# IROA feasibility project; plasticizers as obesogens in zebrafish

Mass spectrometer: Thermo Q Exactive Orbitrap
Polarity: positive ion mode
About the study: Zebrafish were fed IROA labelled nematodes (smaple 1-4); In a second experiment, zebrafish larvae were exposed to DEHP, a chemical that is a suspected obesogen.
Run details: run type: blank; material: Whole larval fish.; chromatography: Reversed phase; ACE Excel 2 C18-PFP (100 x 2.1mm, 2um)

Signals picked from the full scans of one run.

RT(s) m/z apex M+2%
40 689.597 1.2e5 -
40 719.578 1.2e5 -
40 723.590 1.1e5 -
40 757.586 9.6e4 -
40 718.574 9.0e4 -
40 714.562 8.3e4 -
40 930.441 8.2e4 -
40 146.165 5.7e4 -
41 682.589 3.4e5 -
41 800.507 3.4e5 -
41 754.570 2.1e5 -
41 622.634 1.8e5 -
41 632.665 1.8e5 -
41 688.576 1.6e5 -
41 868.492 1.4e5 -
41 870.488 1.3e5 -
41 680.594 9.8e4 -
41 715.560 9.1e4 -
41 123.971 6.6e4 -
41 208.812 5.1e4 -
41 802.497 3.3e5 -
41 804.495 2.6e5 -
41 446.714 2.3e5 -
41 504.674 2.2e5 -
41 740.546 2.2e5 -
41 746.540 1.7e5 -
41 630.620 1.6e5 -
41 860.454 1.4e5 -
41 918.416 1.2e5 -
41 928.443 1.1e5 -
41 514.703 1.1e5 -
41 713.559 1.0e5 -
41 801.493 9.7e4 -
41 621.610 9.7e4 -
41 708.551 9.6e4 -
41 672.560 3.4e5 -
41 620.588 2.8e5 -
41 562.634 2.8e5 -
41 730.517 2.6e5 -
41 678.548 1.9e5 -
